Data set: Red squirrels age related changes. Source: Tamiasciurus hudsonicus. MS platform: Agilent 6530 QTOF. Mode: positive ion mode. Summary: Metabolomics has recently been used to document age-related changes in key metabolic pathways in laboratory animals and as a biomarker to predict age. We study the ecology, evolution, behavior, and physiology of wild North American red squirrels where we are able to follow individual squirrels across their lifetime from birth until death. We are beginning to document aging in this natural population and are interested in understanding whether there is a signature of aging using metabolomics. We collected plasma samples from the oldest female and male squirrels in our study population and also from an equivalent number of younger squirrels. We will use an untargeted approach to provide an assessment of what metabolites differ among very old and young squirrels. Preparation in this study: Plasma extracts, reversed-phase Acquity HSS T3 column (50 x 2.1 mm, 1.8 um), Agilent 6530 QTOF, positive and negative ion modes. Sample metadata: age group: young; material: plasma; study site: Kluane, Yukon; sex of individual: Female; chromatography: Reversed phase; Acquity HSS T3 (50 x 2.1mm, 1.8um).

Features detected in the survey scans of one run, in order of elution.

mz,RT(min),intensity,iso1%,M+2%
271.263,23.40,8.4e3,20,-
196.136,23.40,5.1e3,-,-
517.338,23.40,4.9e3,36,-
598.403,23.40,3.9e3,-,-
789.608,23.40,3.6e3,-,-
267.268,23.40,2.7e3,-,-
742.517,23.40,2.5e3,-,-
520.344,23.40,2.3e3,-,-
293.244,23.40,4.1e3,-,-
447.351,23.40,3.8e3,40,-
620.421,23.40,3.3e3,-,-
599.495,23.40,2.5e3,59,-
772.553,23.41,6.1e3,53,47
576.389,23.41,4.1e3,-,-
718.508,23.41,3.8e3,-,-
167.069,23.42,2.8e3,-,-
579.425,23.42,2.5e3,-,-
719.559,23.43,6.4e3,-,-
532.360,23.43,4.1e3,48,-
615.461,23.44,3.8e3,-,-
185.110,23.44,3.5e3,-,-
510.351,23.44,3.3e3,65,-
585.379,23.44,2.3e3,-,-
419.318,23.45,3.8e3,37,-
842.591,23.45,3.6e3,-,-
488.336,23.45,2.8e3,73,-
845.627,23.45,2.7e3,-,-
182.970,23.45,8.1e3,-,-
926.759,23.45,2.8e3,-,-
466.324,23.45,2.6e3,-,-
395.312,23.45,2.5e3,-,-
900.799,23.46,5.5e3,-,-
894.720,23.46,2.9e3,-,-
886.779,23.46,2.8e3,-,-
850.693,23.46,2.6e3,-,-
971.756,23.46,2.4e3,61,-
170.983,23.46,2.4e3,-,-
155.128,23.46,2.3e3,-,-
110.009,23.47,3.2e3,-,-
661.530,23.48,8.1e3,47,-
632.468,23.48,2.8e3,-,-
469.360,23.48,2.7e3,-,-
777.581,23.49,2.3e3,-,-
316.253,23.50,9.3e3,47,-
798.567,23.50,4.4e3,62,-
786.597,23.50,4.3e3,-,-
691.541,23.50,3.9e3,47,-
733.548,23.50,3.0e3,63,-
594.451,23.50,1.5e4,38,10
856.744,23.50,4.7e3,47,-
427.767,23.50,3.6e3,53,-
393.307,23.50,2.5e3,-,-
775.617,23.50,2.4e3,-,-
720.546,23.51,3.5e3,44,-
536.400,23.51,3.4e3,-,-
519.379,23.51,2.5e3,-,-
740.497,23.51,2.4e3,-,-
503.380,23.52,4.7e3,-,-
838.561,23.52,4.3e3,63,-
589.449,23.52,3.2e3,46,-
564.431,23.52,2.3e3,-,-
431.353,23.53,8.6e3,-,-
855.742,23.53,7.6e3,-,-
699.546,23.53,2.4e3,-,-
801.591,23.54,3.1e3,-,-
476.405,23.54,2.7e3,-,-
818.589,23.55,1.1e4,47,21
142.990,23.55,8.1e3,-,-
613.443,23.55,2.5e3,-,-
569.387,23.55,4.7e3,36,-
585.380,23.57,6.9e3,38,-
133.930,23.57,4.7e3,-,-
608.465,23.57,4.3e3,44,-
845.638,23.57,3.5e3,-,-
122.977,23.57,3.2e3,-,-
928.762,23.58,7.6e3,-,-
874.778,23.58,6.8e3,-,-
455.318,23.58,5.1e3,32,-
930.767,23.58,4.3e3,-,-
97.969,23.58,2.9e3,-,-
957.764,23.59,4.3e3,50,-
949.710,23.59,2.4e3,-,-
802.596,23.60,1.4e4,49,23
174.958,23.60,8.6e3,-,-
900.797,23.60,7.8e3,-,-
717.556,23.60,5.6e3,56,-
126.986,23.60,5.2e3,-,-
784.584,23.60,3.4e3,57,-
421.331,23.60,3.2e3,-,-
897.771,23.60,8.7e3,51,-
723.506,23.60,5.4e3,51,-
824.583,23.60,4.3e3,52,-
158.999,23.60,2.5e3,-,-
760.561,23.60,2.4e3,66,-
445.369,23.61,6.5e3,34,-
707.567,23.61,4.2e3,47,-
826.595,23.61,2.8e3,-,-
734.571,23.61,2.7e3,-,-
952.751,23.61,2.6e3,-,-
915.713,23.62,3.5e3,72,-
135.926,23.62,3.5e3,-,-
756.558,23.62,3.4e3,56,-
64.016,23.62,2.8e3,-,-
173.961,23.63,1.0e4,-,-
116.986,23.63,7.7e3,-,-
595.422,23.63,3.8e3,36,-
853.722,23.63,2.3e3,70,-
138.972,23.64,4.8e3,-,-
895.739,23.64,3.5e3,-,-
290.927,23.64,2.8e3,-,-
882.743,23.64,2.4e3,-,-
147.953,23.65,4.2e3,-,-
188.979,23.65,3.9e3,-,-
555.406,23.65,3.2e3,-,-
720.555,23.65,2.4e3,57,-
752.534,23.65,2.3e3,-,-
567.372,23.65,9.3e3,39,21
893.713,23.65,4.8e3,-,-
181.124,23.65,2.4e3,-,-
697.528,23.66,1.3e4,47,-
357.249,23.66,8.2e3,38,-
185.988,23.66,4.6e3,-,-
551.377,23.66,4.4e3,-,-
699.544,23.66,2.8e3,-,-
323.294,23.66,2.7e3,-,-
694.511,23.66,2.4e3,72,-
705.555,23.67,1.1e4,50,-
687.550,23.67,6.8e3,52,24
451.286,23.67,4.8e3,-,-
727.545,23.67,2.8e3,-,-
155.003,23.68,4.2e3,-,-
748.549,23.68,3.0e3,-,-
749.545,23.68,2.4e3,-,-
749.533,23.69,2.6e3,-,-
896.769,23.70,1.3e4,-,-
886.780,23.70,3.5e3,-,-
734.562,23.70,3.0e3,64,-
912.728,23.70,2.9e3,-,-
926.766,23.70,2.8e3,-,-
205.988,23.70,4.3e3,-,-
550.414,23.70,3.9e3,-,-
905.742,23.70,3.7e3,-,-
938.754,23.70,2.7e3,-,-
533.389,23.70,2.4e3,-,-
566.421,23.70,2.4e3,-,-
630.448,23.71,5.4e3,43,-
608.997,23.71,3.1e3,-,-
953.743,23.72,8.5e3,64,-
800.580,23.72,7.5e3,54,-
167.010,23.72,6.4e3,-,-
517.392,23.72,5.1e3,-,-
913.744,23.72,2.4e3,-,-
904.742,23.73,7.3e3,-,-
924.794,23.73,4.0e3,-,-
113.976,23.73,3.7e3,-,-
910.773,23.73,3.4e3,-,-
740.559,23.73,3.2e3,52,-
92.967,23.73,2.7e3,-,-
718.572,23.73,2.6e3,-,-
887.771,23.74,2.5e3,-,-
849.692,23.75,5.2e3,-,-
581.452,23.75,4.9e3,-,-
187.983,23.75,2.9e3,-,-
634.479,23.75,2.8e3,-,-
728.540,23.75,2.7e3,65,-
720.526,23.76,6.5e3,-,-
176.953,23.76,5.4e3,-,-
750.543,23.76,4.4e3,-,-
785.525,23.76,2.7e3,-,-
378.244,23.76,2.6e3,-,-
158.999,23.76,2.5e3,-,-
379.245,23.77,5.9e3,56,-
492.410,23.78,9.3e3,38,-
800.569,23.78,8.3e3,54,-
520.440,23.78,7.9e3,41,-
971.741,23.78,7.8e3,58,-
475.379,23.78,6.7e3,-,-
636.453,23.78,5.1e3,39,-
185.109,23.78,3.4e3,-,-
664.481,23.78,2.6e3,58,-
778.539,23.79,9.9e3,51,-
143.030,23.79,4.3e3,-,-
822.563,23.79,3.3e3,56,-
139.983,23.80,3.6e3,-,-
884.622,23.80,3.5e3,-,-
170.984,23.80,2.7e3,-,-
862.625,23.80,2.4e3,-,-
943.731,23.80,2.3e3,-,-
406.760,23.80,2.3e3,-,-
101.965,23.80,8.9e3,-,-
743.570,23.80,7.5e3,52,20
776.546,23.80,6.1e3,-,-
911.727,23.80,4.4e3,-,-
214.988,23.80,3.7e3,-,-
447.352,23.80,3.4e3,-,-
891.713,23.80,3.2e3,60,-
129.978,23.80,3.2e3,-,-
938.746,23.80,2.4e3,-,-
955.764,23.81,1.5e4,68,-
731.570,23.81,4.8e3,61,-
